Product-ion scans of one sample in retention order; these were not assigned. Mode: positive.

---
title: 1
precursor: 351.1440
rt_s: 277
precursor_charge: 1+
masses: [157.1012,171.1172,199.1122,213.1277,217.1226,227.1071,241.1225,243.1379,245.1173,259.1331,269.1176,287.1281,305.1390,315.1229,315.1595,333.1349,333.1720,351.1454]
heights: [22.7,20.0,29.2,22.1,22.7,27.1,32.7,20.1,25.5,38.6,28.8,56.9,48.5,38.0,23.9,69.9,23.7,100.0]

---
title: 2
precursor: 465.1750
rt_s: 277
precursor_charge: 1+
masses: [107.0859,109.0649,135.0807,145.1016,159.0810,189.0914,199.1120,253.1229,295.1324,337.1443,355.1554,383.1485,401.1625,411.1443,429.1532,447.1685,447.3448,465.1805]
heights: [31.7,37.1,28.1,29.7,31.1,29.3,30.3,31.6,29.8,30.3,36.0,54.4,57.3,32.6,58.1,65.6,36.7,100.0]

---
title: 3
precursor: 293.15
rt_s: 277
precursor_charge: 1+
masses: [98.0601,112.0758,124.0759,159.1169,164.0709,178.0866,181.0979,187.1123,196.0971,202.1228,204.1387,229.1219,230.1179,232.1335,247.1420,248.1282,275.1324,293.1483]
heights: [18.0,73.4,13.5,18.2,31.8,56.1,12.7,14.7,51.0,33.7,13.1,17.2,14.4,14.7,17.9,37.6,17.9,100.0]

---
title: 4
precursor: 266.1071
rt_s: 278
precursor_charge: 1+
masses: [134.0462,182.0497,194.0496,231.0703,248.0964,266.1071]
heights: [3.5,100.0,3.1,8.8,17.5,52.3]

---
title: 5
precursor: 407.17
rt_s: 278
masses: [109.0651,241.1224,255.1374,283.1328,297.1117,297.1481,301.1431,315.1228,315.1587,325.1435,343.1187,343.1547,361.1271,361.1655,371.1510,389.1232,389.1659,407.1728]
heights: [22.8,23.6,24.5,31.3,24.4,33.6,24.4,26.6,24.1,38.1,25.1,51.6,25.3,27.5,39.9,45.1,63.9,100.0]

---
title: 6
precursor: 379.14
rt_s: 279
masses: [157.1013,199.1115,227.1073,241.1228,255.1382,269.1173,271.1331,287.1275,297.1120,297.1480,315.1226,315.1595,333.1338,343.1183,343.1555,361.1290,361.1690,379.1379]
heights: [15.7,15.4,17.3,21.2,15.3,27.2,15.4,28.1,19.4,22.3,35.4,28.3,35.5,24.2,32.0,39.6,33.1,100.0]

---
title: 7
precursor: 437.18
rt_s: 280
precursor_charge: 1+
masses: [253.1226,283.1333,299.1274,309.1475,313.1433,327.1271,327.1559,337.1434,345.1331,355.1187,355.1555,373.1247,373.1700,383.1514,391.1311,401.1649,419.1335,419.1817]
heights: [65.1,53.6,47.5,54.3,50.8,60.1,61.0,50.1,56.4,55.9,79.8,87.4,77.6,56.5,50.2,100.0,86.9,89.2]

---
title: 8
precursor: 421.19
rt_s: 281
masses: [109.0648,241.1219,253.1222,267.1358,311.1255,311.1625,315.1208,329.1366,339.1210,339.1580,357.1315,357.1692,375.1426,385.1235,385.1641,403.1344,403.1778,421.1886]
heights: [38.4,41.7,36.7,41.6,55.7,41.9,40.0,53.9,55.2,59.4,84.8,47.4,67.7,56.6,46.3,100.0,46.1,68.0]

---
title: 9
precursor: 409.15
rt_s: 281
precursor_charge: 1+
masses: [229.1224,241.1224,253.1233,257.1175,281.1172,283.1323,285.1124,299.1277,303.1232,317.1388,327.1224,327.1599,345.1342,363.1459,373.1288,373.1672,391.1361,409.1444]
heights: [29.3,30.9,30.7,27.1,29.5,27.3,30.2,40.6,26.6,37.4,46.0,38.6,73.5,34.6,49.2,34.8,69.2,100.0]

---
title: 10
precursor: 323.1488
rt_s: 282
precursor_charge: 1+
masses: [157.1016,159.1172,171.1170,187.1119,199.1121,203.1064,217.1223,231.1018,231.1378,241.1224,259.0975,259.1332,277.1074,277.1438,287.1280,305.1024,305.1398,323.1511]
heights: [38.2,34.1,45.8,32.8,34.4,41.5,44.7,46.4,41.8,36.4,35.5,69.0,41.3,48.8,55.8,37.7,82.5,100.0]

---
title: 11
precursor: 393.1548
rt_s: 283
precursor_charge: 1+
masses: [173.0964,199.1124,215.1069,227.1071,241.1226,255.1375,269.1173,283.1328,285.1486,287.1277,301.1432,311.1273,329.1389,347.1506,357.1343,357.1715,375.1445,393.1551]
heights: [14.9,16.0,14.5,15.1,26.7,20.0,20.7,25.2,14.2,19.9,27.3,24.7,44.6,29.9,30.4,13.9,57.5,100.0]

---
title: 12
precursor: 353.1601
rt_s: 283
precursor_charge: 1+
masses: [157.1016,187.1118,201.0911,201.1276,215.1070,229.1226,243.1018,243.1383,261.1125,271.1331,289.1072,289.1436,307.1178,307.1545,317.1385,335.1125,335.1505,353.1600]
heights: [41.2,43.7,41.7,46.4,53.0,51.4,51.0,63.3,49.4,80.1,60.5,100.0,49.4,46.5,92.3,58.7,92.9,88.3]

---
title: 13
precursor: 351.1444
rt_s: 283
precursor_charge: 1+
masses: [157.1014,171.1171,199.1121,203.1065,213.1278,227.1070,241.1222,243.1380,245.1169,259.1327,269.1181,287.1279,305.1389,315.1227,315.1589,333.1341,333.1718,351.1445]
heights: [31.5,25.4,36.0,25.3,28.4,29.5,44.5,26.0,28.9,38.8,31.0,72.7,47.7,42.3,27.4,72.6,29.9,100.0]

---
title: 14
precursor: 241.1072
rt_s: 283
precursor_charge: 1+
masses: [135.0806,181.0861,195.1018]
heights: [16.7,100.0,9.0]

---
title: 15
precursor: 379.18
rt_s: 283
masses: [197.1326,227.1069,241.1227,243.1379,269.1173,271.1331,273.1135,287.1277,297.1119,297.1482,315.1223,315.1589,333.1339,343.1176,343.1552,361.1299,361.1668,379.1781]
heights: [29.1,33.6,43.4,30.5,46.8,29.9,29.6,46.3,40.9,41.7,71.8,64.2,59.1,40.2,50.8,75.7,56.8,100.0]

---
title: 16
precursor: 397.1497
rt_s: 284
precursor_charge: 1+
masses: [171.1166,203.1070,215.1068,227.1073,229.1221,241.1228,243.1380,245.1176,269.1174,273.1123,287.1275,315.1224,315.1587,333.1334,351.1443,361.1291,379.1393,397.1446]
heights: [36.6,37.7,39.0,42.4,36.3,38.4,36.4,43.1,43.8,42.2,67.4,79.2,42.9,100.0,50.6,85.8,83.9,72.1]

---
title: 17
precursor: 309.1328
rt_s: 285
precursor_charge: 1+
masses: [157.1016,159.1170,161.0960,171.1167,173.1324,175.1119,189.0913,189.1274,199.1119,201.1276,203.1066,217.1225,231.1009,245.1175,263.1283,273.1125,291.1233,309.1332]
heights: [27.0,28.5,22.4,24.1,25.9,31.6,22.6,21.6,24.5,21.3,46.1,42.5,20.9,64.3,48.4,34.6,55.2,100.0]

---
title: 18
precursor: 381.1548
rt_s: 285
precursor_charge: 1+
masses: [159.1172,187.1120,215.1076,225.1280,229.1228,243.1387,253.1226,257.1174,271.1328,289.1435,299.1277,299.1637,317.1385,335.1501,345.1341,345.1711,363.1451,381.1558]
heights: [30.0,29.8,34.8,31.2,48.9,36.1,32.4,47.5,62.1,42.6,68.5,30.3,100.0,47.5,67.9,29.5,97.5,91.7]

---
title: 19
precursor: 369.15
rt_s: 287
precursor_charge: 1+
masses: [133.1012,157.1015,171.1167,189.0908,203.1069,217.1226,220.1334,231.1016,241.1226,245.1175,259.1326,287.1275,291.1230,305.1381,315.1225,323.1500,333.1337,351.1452]
heights: [38.6,37.1,35.6,38.7,35.9,46.8,47.7,35.7,44.0,57.9,71.8,85.5,39.8,100.0,48.8,45.9,99.0,83.7]

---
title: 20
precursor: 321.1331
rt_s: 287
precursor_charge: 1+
masses: [145.1014,157.1013,159.1169,171.1167,173.0961,201.1277,215.1065,215.1431,229.1221,257.1177,257.1536,275.1287,275.1647,285.1127,285.1486,303.1242,303.1598,321.1352]
heights: [24.8,24.0,26.1,20.6,28.4,25.5,31.4,22.9,42.1,38.8,34.9,42.0,27.9,22.9,30.0,48.6,48.3,100.0]

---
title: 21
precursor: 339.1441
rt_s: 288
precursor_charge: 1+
masses: [145.1013,159.1170,173.0961,187.1118,201.0914,215.1069,229.1224,231.1378,233.1171,247.1323,257.1172,261.1122,275.1277,293.1388,303.1225,303.1588,321.1347,339.1432]
heights: [40.4,39.6,46.5,50.5,36.9,54.4,62.3,39.3,35.3,51.3,72.4,41.5,100.0,64.2,66.9,40.4,91.4,91.5]

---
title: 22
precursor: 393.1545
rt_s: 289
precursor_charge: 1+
masses: [213.1273,227.1074,241.1229,255.1380,269.1173,283.1326,285.1481,287.1281,301.1435,311.1272,315.1229,329.1385,329.1752,347.1499,357.1340,357.1717,375.1451,393.1544]
heights: [16.0,15.9,20.7,18.0,21.0,28.5,14.5,14.7,25.5,30.9,15.7,46.9,15.0,32.6,36.0,15.8,49.8,100.0]

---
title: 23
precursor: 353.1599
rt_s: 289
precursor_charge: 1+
masses: [145.1012,171.1167,173.0965,201.1273,215.1074,229.1223,243.1386,247.1327,261.1118,267.1855,271.1330,289.1071,289.1433,307.1539,317.1386,335.1124,335.1497,353.1604]
heights: [43.5,43.2,42.6,42.1,57.0,51.6,53.8,42.2,43.0,73.7,75.2,73.8,100.0,46.2,84.5,49.4,95.4,97.9]

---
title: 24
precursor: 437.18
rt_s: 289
masses: [109.0649,161.0964,229.1226,253.1236,267.1373,295.1326,309.1486,313.1432,327.1599,337.1432,355.1545,359.1504,373.1228,373.1672,391.1314,401.1645,419.1320,419.1797]
heights: [54.2,47.2,49.9,46.6,46.8,46.6,53.9,51.8,75.0,51.4,96.9,49.0,51.7,96.4,46.1,98.4,74.1,100.0]

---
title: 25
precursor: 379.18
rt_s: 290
masses: [157.1014,199.1117,227.1068,241.1225,255.1376,269.1172,273.1126,287.1277,297.1118,297.1481,315.1223,315.1590,333.1335,343.1180,343.1552,361.1284,361.1675,379.1798]
heights: [28.0,25.9,29.8,33.7,25.3,41.2,25.1,46.1,39.5,44.1,56.2,58.3,51.3,38.0,53.0,60.0,60.7,100.0]

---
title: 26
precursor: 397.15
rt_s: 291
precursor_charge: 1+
masses: [189.0910,227.1072,241.1229,269.1183,273.1121,287.1274,297.1481,305.1381,315.1218,315.1581,333.1329,333.1706,343.1207,343.1520,351.1437,361.1278,361.1665,379.1363]
heights: [36.5,47.6,43.7,41.4,44.8,71.1,37.7,47.0,87.1,57.7,100.0,43.4,36.7,39.7,57.8,83.2,44.9,85.5]

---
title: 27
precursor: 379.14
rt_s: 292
masses: [157.1015,199.1123,227.1072,241.1220,255.1380,269.1172,269.1530,287.1279,297.1483,315.1221,315.1589,333.1336,333.1703,343.1181,343.1549,361.1289,361.1666,379.1378]
heights: [26.9,23.6,25.8,28.6,23.2,29.8,25.7,32.9,40.6,44.0,47.8,41.6,23.5,24.4,41.3,57.0,39.8,100.0]

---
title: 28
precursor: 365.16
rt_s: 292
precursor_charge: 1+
masses: [171.1170,187.1117,213.1276,229.1230,241.1225,255.1383,259.1333,273.1133,273.1486,283.1328,287.1282,301.1433,319.1179,319.1547,329.1385,347.1127,347.1506,365.1606]
heights: [29.9,30.2,39.2,29.3,35.8,48.1,30.8,29.2,33.8,51.0,29.0,88.3,30.0,51.3,62.7,39.9,78.8,100.0]

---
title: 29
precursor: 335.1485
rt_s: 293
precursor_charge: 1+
masses: [157.1015,159.1176,171.1168,173.0960,187.1117,197.1328,201.1274,225.1280,229.1222,243.1371,253.1228,271.1331,289.1438,299.1278,299.1638,317.1029,317.1395,335.1495]
heights: [22.3,16.0,20.6,16.0,15.9,16.3,19.3,17.7,25.8,36.2,15.3,38.9,41.9,20.7,15.3,17.0,48.9,100.0]

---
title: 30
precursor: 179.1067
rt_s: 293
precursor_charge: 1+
masses: [91.0542,93.0700,95.0492,105.0700,107.0856,109.0650,109.1015,119.0855,121.0648,123.0802,133.0650,133.1013,137.0962,151.0756,151.1120,161.0602,161.0962,179.1065]
heights: [8.8,11.1,6.1,17.5,23.5,4.5,4.5,11.1,6.1,4.9,9.0,58.4,7.2,4.3,7.5,6.9,31.6,100.0]

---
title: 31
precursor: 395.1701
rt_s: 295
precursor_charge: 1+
masses: [229.1223,243.1384,257.1173,267.1378,271.1327,285.1124,285.1481,303.1588,313.1431,317.1387,331.1172,331.1543,341.1387,349.1283,359.1500,377.1219,377.1609,395.1698]
heights: [32.0,33.4,36.8,33.1,32.4,31.5,51.5,30.0,60.0,29.9,41.5,84.4,34.4,36.0,69.1,35.5,84.6,100.0]

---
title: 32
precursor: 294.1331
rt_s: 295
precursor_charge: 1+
masses: [111.0427,138.0915,139.0392,150.0915,188.1063,190.0862,202.1225,204.1022,220.0972,230.1175,232.0970,248.1278,249.1242,258.1124,276.1228,276.1571,294.1337]
heights: [4.0,15.2,8.3,55.2,4.1,16.8,11.0,14.8,3.2,16.9,4.0,11.3,6.1,64.7,99.1,3.2,100.0]

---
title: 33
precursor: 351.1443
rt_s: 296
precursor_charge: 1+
masses: [171.1166,199.1118,215.1423,227.1073,241.1223,243.1380,245.1174,259.1330,269.1174,269.1535,287.1279,287.1640,305.1383,315.1224,315.1592,333.1340,333.1719,351.1439]
heights: [26.7,30.3,25.4,28.6,44.5,25.3,32.2,47.4,34.0,25.6,67.1,31.2,46.7,47.4,31.2,62.8,28.1,100.0]

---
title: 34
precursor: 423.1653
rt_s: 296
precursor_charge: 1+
masses: [123.0804,157.1012,239.1088,271.1329,285.1485,295.1327,299.1279,313.1431,317.1392,331.1553,341.1386,341.1761,359.1500,369.1318,377.1614,387.1422,405.1541,423.1642]
heights: [25.3,24.3,24.6,24.8,28.2,26.8,31.6,42.1,24.3,26.0,61.3,26.9,64.5,29.2,40.4,56.1,64.6,100.0]

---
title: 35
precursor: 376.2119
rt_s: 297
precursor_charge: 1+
masses: [93.0700,97.1012,107.0856,109.0646,125.0962,135.0804,153.0914,188.1070,206.1178,298.1790,316.1903,330.1372,332.2223,340.1914,345.1783,358.1304,358.2025,376.2123]
heights: [1.4,0.7,3.8,1.0,1.6,0.6,2.4,0.7,18.2,1.4,1.9,0.6,5.5,1.4,0.9,0.7,11.0,100.0]

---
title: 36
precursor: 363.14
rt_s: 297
masses: [157.1013,183.1170,211.1120,229.1221,243.1374,253.1226,255.1376,257.1169,271.1330,281.1191,299.1277,299.1640,317.1393,327.1234,327.1597,345.1349,345.1717,363.1434]
heights: [15.5,18.3,16.6,15.9,17.9,22.8,15.5,16.6,28.0,16.1,38.0,20.1,36.4,19.8,21.4,36.0,24.4,100.0]

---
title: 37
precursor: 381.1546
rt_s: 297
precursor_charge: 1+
masses: [173.0966,187.1114,215.1071,229.1224,243.1379,253.1230,257.1175,271.1326,289.1434,299.1275,299.1634,317.1386,327.1229,335.1494,345.1342,345.1707,363.1448,381.1543]
heights: [34.3,34.2,33.4,51.0,46.2,40.4,49.7,75.7,50.3,80.6,33.2,100.0,34.2,63.7,65.2,42.4,93.4,88.9]

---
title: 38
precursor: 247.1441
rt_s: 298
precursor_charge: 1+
masses: [159.1168,174.0916,174.1279,176.1074,184.1125,200.0945,202.1228,212.1073,229.1364,230.1179,247.1446]
heights: [3.5,14.8,11.6,3.6,3.2,4.2,100.0,8.5,3.7,32.0,59.5]

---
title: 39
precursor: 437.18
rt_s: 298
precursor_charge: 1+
masses: [109.0652,157.1016,173.0963,198.1602,199.1642,267.1382,281.1519,309.1481,313.1432,327.1599,337.1438,355.1546,373.1253,373.1670,383.1495,401.1579,419.1322,419.1708]
heights: [46.7,48.5,45.3,86.1,85.9,58.1,45.1,43.6,43.0,60.9,48.4,100.0,48.1,99.1,43.5,66.2,43.9,48.0]

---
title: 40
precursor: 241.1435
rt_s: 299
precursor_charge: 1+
masses: [83.0857,95.0856,97.0285,107.0857,109.1013,111.0806,121.1013,125.0962,135.1169,139.0755,163.1119,165.0913,169.1224,181.0866,181.1225,205.1225,223.1332,241.1437]
heights: [22.7,21.4,39.6,44.4,24.6,38.6,24.3,30.0,20.0,29.8,29.2,39.7,17.9,35.4,97.5,19.1,100.0,50.1]

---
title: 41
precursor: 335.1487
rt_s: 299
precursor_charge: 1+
masses: [157.1013,171.1171,173.0963,187.1119,197.1328,211.1123,215.1073,229.1221,243.1377,253.1223,271.1328,289.1437,299.1277,299.1643,317.1017,317.1395,317.1768,335.1498]
heights: [23.6,23.0,21.0,23.2,22.9,21.4,27.4,37.8,34.7,25.4,53.1,50.3,30.2,21.6,22.6,65.4,21.8,100.0]

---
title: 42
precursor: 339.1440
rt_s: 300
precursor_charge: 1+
masses: [145.1012,173.0963,187.1122,201.1277,215.1070,229.1224,231.1388,233.1172,247.1331,257.1174,261.1114,275.1280,293.1386,303.1226,303.1589,321.1339,321.1710,339.1431]
heights: [33.0,35.9,44.5,34.2,47.3,57.2,34.4,37.6,39.1,54.2,33.6,96.9,54.8,65.4,44.7,83.4,32.5,100.0]

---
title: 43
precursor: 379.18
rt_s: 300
masses: [157.1014,199.1125,227.1073,241.1228,255.1377,269.1177,269.1539,287.1277,297.1126,297.1484,315.1223,315.1591,333.1340,343.1177,343.1553,361.1288,361.1664,379.1767]
heights: [27.6,32.0,35.6,32.7,28.2,42.5,42.3,40.9,30.5,42.0,50.9,61.5,50.4,38.2,58.4,55.1,65.1,100.0]

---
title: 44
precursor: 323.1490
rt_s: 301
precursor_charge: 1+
masses: [145.1014,157.1015,159.1172,161.0965,171.1171,173.0967,175.1118,203.1070,213.1277,217.1227,231.1019,231.1378,241.1225,259.1324,277.1436,287.1279,305.1387,323.1498]
heights: [38.4,32.1,37.4,38.2,34.6,34.3,36.0,39.6,41.6,41.2,32.3,52.1,36.0,76.9,53.7,49.9,91.0,100.0]

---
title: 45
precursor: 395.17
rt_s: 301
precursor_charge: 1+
masses: [243.1378,267.1379,271.1331,285.1125,285.1485,299.1276,303.1227,313.1431,317.1389,331.1175,331.1544,341.1389,349.1287,349.1668,359.1497,377.1222,377.1609,395.1696]
heights: [36.5,38.1,48.0,38.5,59.4,36.4,37.2,80.6,41.9,39.1,89.4,38.9,38.2,37.7,81.6,37.8,91.2,100.0]

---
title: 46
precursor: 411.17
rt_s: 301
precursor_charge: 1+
masses: [173.0968,227.1073,229.1229,241.1231,245.1173,255.1374,283.1326,287.1276,301.1429,311.1273,319.1544,329.1385,333.1339,347.1501,357.1339,365.1619,375.1431,393.1538]
heights: [39.5,43.4,50.3,44.0,39.4,44.3,64.4,59.5,75.3,58.1,40.4,98.6,44.5,100.0,49.8,44.7,95.2,82.0]

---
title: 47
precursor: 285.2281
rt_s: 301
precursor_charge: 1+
masses: [97.0761,140.1435,152.1185,152.1436,153.1276,170.1298,170.1540,194.1656,195.1494,208.1699,212.1760,225.1965,226.1805,250.1914,251.1756,267.2176,268.2019,285.2284]
heights: [1.7,2.1,2.1,18.4,8.8,5.9,16.2,2.0,4.2,14.6,18.2,15.4,29.9,4.7,8.4,1.6,12.4,100.0]

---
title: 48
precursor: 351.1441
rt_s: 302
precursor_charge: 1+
masses: [157.1016,171.1169,199.1118,213.1275,217.1226,227.1067,241.1226,245.1168,259.1330,269.1173,287.1277,287.1640,305.1385,315.1225,315.1590,333.1336,333.1705,351.1435]
heights: [23.8,22.4,28.2,23.8,21.9,25.1,31.6,27.9,34.1,34.2,63.7,29.8,47.8,33.7,25.3,56.8,26.6,100.0]

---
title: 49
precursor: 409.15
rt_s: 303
masses: [173.0964,241.1233,253.1224,257.1172,271.1331,285.1123,299.1276,317.1383,327.1225,327.1597,345.1339,345.1705,363.1428,373.1277,373.1663,391.1321,391.1854,409.1473]
heights: [21.0,19.8,22.4,20.7,21.9,21.9,38.9,30.9,39.4,36.9,53.6,30.7,27.9,28.7,37.9,49.2,32.2,100.0]

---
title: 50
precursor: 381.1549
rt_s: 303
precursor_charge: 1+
masses: [157.1014,211.1124,215.1074,229.1229,243.1384,255.1376,257.1175,271.1329,275.1278,289.1436,299.1276,299.1640,317.1387,335.1497,345.1341,345.1705,363.1446,381.1542]
heights: [35.9,35.0,31.9,50.7,45.1,32.6,43.7,65.6,42.7,55.2,77.9,38.4,95.6,54.2,73.7,33.6,100.0,96.3]

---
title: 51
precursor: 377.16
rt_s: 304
masses: [215.1076,225.1275,229.1226,235.1521,243.1388,257.1536,267.1379,271.1330,273.9341,285.1484,295.1324,313.1431,331.1543,341.1393,341.1756,359.1124,359.1508,377.1599]
heights: [13.2,13.2,14.0,16.4,14.5,12.3,18.9,16.6,22.8,22.9,18.2,38.5,29.2,22.4,13.2,14.4,42.1,100.0]

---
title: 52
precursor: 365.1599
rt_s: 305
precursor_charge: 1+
masses: [157.1015,171.1169,199.1118,213.1269,217.1228,241.1228,255.1382,259.1330,273.1486,283.1328,287.1279,301.1431,305.1386,319.1547,329.1387,347.1121,347.1505,365.1599]
heights: [28.5,30.4,27.3,34.8,27.6,40.7,49.4,37.0,32.8,45.8,32.4,69.9,27.8,51.6,51.7,26.0,80.8,100.0]

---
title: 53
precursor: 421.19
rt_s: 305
masses: [109.0649,173.0963,255.1387,269.1531,283.1326,297.1480,311.1276,311.1644,339.1222,339.1600,357.1340,357.1719,375.1439,385.1204,385.1697,403.1391,403.1848,421.1906]
heights: [27.2,25.3,26.1,25.5,32.0,28.7,28.3,25.6,31.1,49.7,39.7,52.5,39.8,31.3,44.6,54.1,50.0,100.0]

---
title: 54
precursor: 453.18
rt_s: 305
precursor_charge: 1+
masses: [107.0857,109.0648,135.0804,145.1011,213.1277,241.1219,325.1432,329.1379,343.1541,353.1384,357.1339,371.1477,371.1894,389.1597,417.1514,435.1642,447.3469,453.1739]
heights: [29.6,25.2,23.1,24.9,23.2,24.9,27.7,37.3,32.2,30.8,25.3,50.8,26.4,55.7,58.8,43.8,42.7,100.0]

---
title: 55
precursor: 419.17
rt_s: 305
masses: [109.0649,145.1012,157.1017,173.0960,195.1174,253.1239,267.1386,295.1329,309.1484,313.1439,327.1230,327.1594,337.1432,355.1545,373.1670,383.1478,401.1606,419.1715]
heights: [13.1,13.0,14.3,12.9,12.2,11.8,11.9,11.5,15.6,12.8,11.9,16.0,16.9,25.3,18.1,18.2,34.7,100.0]

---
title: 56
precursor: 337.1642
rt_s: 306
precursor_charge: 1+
masses: [157.1013,185.1328,203.1068,217.1219,227.1069,227.1431,231.1018,245.1169,245.1541,255.1380,273.1125,273.1487,291.1230,291.1592,301.1433,319.1180,319.1548,337.1647]
heights: [36.2,39.2,41.7,38.3,36.3,40.3,36.2,43.5,37.4,41.3,59.5,73.3,57.4,44.3,64.3,54.0,93.8,100.0]

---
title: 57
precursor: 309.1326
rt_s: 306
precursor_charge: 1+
masses: [157.1016,159.1167,161.0962,171.1171,175.1119,185.0961,189.0911,199.1119,201.1276,203.1066,217.1226,245.1173,263.1270,273.1122,277.0736,291.1238,291.1601,309.1327]
heights: [33.3,31.3,31.2,29.6,32.4,27.0,29.4,37.7,26.6,45.4,60.6,77.6,57.7,43.1,47.4,62.7,31.6,100.0]

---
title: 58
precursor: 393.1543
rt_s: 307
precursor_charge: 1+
masses: [213.1274,227.1075,241.1226,255.1383,283.1328,287.1277,301.1431,311.1275,311.1642,315.1227,329.1388,329.1749,347.1504,357.1335,357.1711,375.1446,375.1829,393.1537]
heights: [16.0,16.5,20.1,20.0,28.9,16.7,23.8,22.8,16.4,16.3,47.4,15.2,25.7,24.1,20.2,50.1,17.4,100.0]

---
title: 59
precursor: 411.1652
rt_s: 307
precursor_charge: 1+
masses: [177.0907,187.1120,241.1233,255.1384,259.1316,269.1174,273.1121,283.1326,287.1280,301.1438,319.1537,329.1385,347.1499,357.1326,365.1611,375.1446,393.1529,411.1603]
heights: [38.2,39.8,54.1,45.4,43.2,42.0,38.1,47.9,46.5,58.6,39.9,100.0,93.9,42.7,45.1,83.7,97.9,80.8]

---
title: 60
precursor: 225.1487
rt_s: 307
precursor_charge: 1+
masses: [81.0700,85.0285,99.0441,107.0855,109.0648,121.1012,123.1168,125.0961,139.1118,149.0962,151.0755,167.1068,183.1380,207.1381,225.1485]
heights: [3.8,100.0,4.9,8.7,3.2,8.1,63.1,6.5,4.6,5.5,9.4,7.8,3.5,88.4,21.5]

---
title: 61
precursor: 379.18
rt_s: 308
masses: [173.0964,227.1069,241.1227,255.1384,269.1175,269.1533,287.1280,297.1121,297.1480,315.1221,315.1591,333.1328,333.1702,343.1174,343.1551,361.1277,361.1660,379.1759]
heights: [31.8,40.8,42.5,32.7,35.5,39.5,35.9,32.9,52.0,60.2,64.7,52.0,34.5,38.0,58.4,63.5,71.3,100.0]

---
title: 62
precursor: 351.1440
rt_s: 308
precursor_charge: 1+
masses: [171.1168,199.1117,213.1273,217.1224,227.1072,241.1225,243.1380,245.1170,259.1331,269.1175,287.1278,287.1638,305.1381,315.1224,315.1589,333.1341,333.1716,351.1443]
heights: [26.6,24.5,25.0,22.9,23.6,29.6,23.1,25.1,40.2,25.5,61.1,32.1,44.1,36.2,30.5,58.5,32.9,100.0]

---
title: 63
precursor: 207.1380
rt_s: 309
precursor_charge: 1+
masses: [85.0285,123.1168,151.0755,189.1273,207.1380]
heights: [100.0,41.9,4.5,4.2,36.5]

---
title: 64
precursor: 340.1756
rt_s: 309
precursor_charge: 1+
masses: [80.0497,95.0856,119.0856,133.1013,175.1120,202.1222,203.1068,207.1379,230.1185,234.1483,262.1441,276.1266,294.1696,305.1379,308.1489,322.1302,323.1491,340.1805]
heights: [13.3,35.0,16.2,15.4,35.2,19.1,33.2,18.5,14.1,14.1,19.4,14.5,71.1,20.5,13.1,15.8,19.5,100.0]

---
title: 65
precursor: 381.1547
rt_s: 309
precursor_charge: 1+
masses: [105.0700,119.0856,145.1012,157.1014,215.1072,229.1224,243.1383,257.1172,271.1328,289.1436,299.1279,317.1386,317.1745,335.1497,345.1337,345.1708,363.1450,381.1529]
heights: [50.2,34.7,44.2,37.7,36.2,41.0,35.9,42.2,58.3,42.8,65.9,100.0,34.8,57.4,65.5,38.5,96.3,91.9]

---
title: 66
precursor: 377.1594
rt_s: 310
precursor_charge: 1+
masses: [95.0492,135.1169,164.9896,171.1166,225.1278,243.1376,253.1221,267.1384,271.1328,285.1486,295.1323,313.1432,331.1548,341.1388,359.1113,359.1500,359.1878,377.1595]
heights: [14.4,14.2,13.7,13.0,16.6,12.9,15.9,25.8,17.1,21.9,22.4,40.3,30.3,23.2,13.9,43.7,13.1,100.0]

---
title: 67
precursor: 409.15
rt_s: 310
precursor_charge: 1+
masses: [157.1012,175.0081,271.1328,285.1443,299.1275,299.1638,317.1384,327.1224,327.1592,345.1335,345.1712,355.1552,363.1451,373.1248,373.1682,391.1315,391.1817,409.1474]
heights: [21.9,40.1,28.7,22.6,30.1,23.8,25.6,33.3,35.0,49.9,37.8,22.7,38.5,30.1,34.0,46.1,33.1,100.0]

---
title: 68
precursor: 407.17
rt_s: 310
masses: [171.1171,199.1118,211.1124,227.1073,255.1384,283.1326,297.1483,301.1427,315.1230,315.1591,325.1436,343.1180,343.1546,361.1654,371.1499,389.1218,389.1604,407.1706]
heights: [18.0,17.6,17.0,17.0,22.8,31.2,33.5,18.3,18.8,26.6,31.3,17.9,46.8,27.4,40.0,19.6,53.5,100.0]

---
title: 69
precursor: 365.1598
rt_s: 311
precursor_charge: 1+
masses: [159.1170,171.1172,173.0965,199.1119,213.1279,227.1072,227.1429,231.1378,241.1225,255.1382,259.1327,273.1484,283.1325,301.1432,319.1544,329.1385,347.1501,365.1596]
heights: [22.6,23.9,24.2,24.4,26.7,22.7,23.1,24.4,40.3,41.0,28.3,34.9,38.8,62.4,48.0,47.3,65.8,100.0]

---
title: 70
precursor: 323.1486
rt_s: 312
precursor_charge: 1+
masses: [145.1013,157.1014,159.1171,171.1170,199.1115,203.1069,213.1279,217.1223,231.1381,241.1225,245.1168,259.1323,277.1437,287.1279,287.1642,305.1389,305.1751,323.1490]
heights: [27.1,27.9,29.5,32.3,30.9,30.1,31.2,35.1,45.1,28.8,31.4,55.0,43.3,45.8,28.2,68.9,33.3,100.0]

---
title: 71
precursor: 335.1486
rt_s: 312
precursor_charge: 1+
masses: [109.0649,157.1015,171.1166,173.0961,187.1118,201.1277,215.1068,225.1271,229.1223,243.1379,257.1166,271.1331,289.1439,299.1280,317.1009,317.1392,317.1762,335.1489]
heights: [19.1,22.4,19.1,20.8,21.1,20.8,20.3,20.5,33.4,39.4,21.1,49.5,47.1,35.1,21.5,59.0,23.1,100.0]

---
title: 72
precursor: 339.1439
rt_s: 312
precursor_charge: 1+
masses: [145.1016,173.0963,187.1120,201.1276,215.1073,229.1227,231.1377,233.1171,247.1333,257.1176,261.1106,275.1282,293.1377,303.1224,303.1591,321.1336,321.1704,339.1431]
heights: [36.1,38.6,48.8,38.4,51.6,69.6,36.8,46.2,51.7,55.1,38.4,91.3,82.3,55.7,47.6,96.5,50.5,100.0]

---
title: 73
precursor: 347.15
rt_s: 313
masses: [119.0856,157.1015,171.1171,173.0968,183.1166,213.1277,227.1075,241.1226,255.1383,273.1487,283.1328,283.1689,287.1291,301.1433,311.1275,329.1394,329.1770,347.1494]
heights: [17.2,15.3,14.3,12.6,12.7,15.2,13.9,18.3,21.8,15.0,24.5,17.4,15.1,32.2,15.4,31.9,18.6,100.0]

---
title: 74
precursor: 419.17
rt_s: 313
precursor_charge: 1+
masses: [107.0855,109.0647,119.0858,185.0961,267.1378,295.1322,309.1472,313.1424,327.1593,337.1463,337.1802,355.1552,373.1691,383.1457,383.1880,401.1215,401.1620,419.1706]
heights: [10.0,12.3,8.7,9.4,12.7,9.7,10.8,12.3,14.8,10.7,9.5,20.6,15.3,15.9,9.0,11.5,22.8,100.0]

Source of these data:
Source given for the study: environmental samples
Mass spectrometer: Q Exactive
Preparation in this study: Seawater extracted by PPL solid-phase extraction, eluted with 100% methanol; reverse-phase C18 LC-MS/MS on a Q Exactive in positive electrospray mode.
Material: seawater dissolved organic matter
Extract: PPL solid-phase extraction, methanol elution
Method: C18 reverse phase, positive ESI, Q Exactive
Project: Marine Environmental Metabolomics CCE 2017
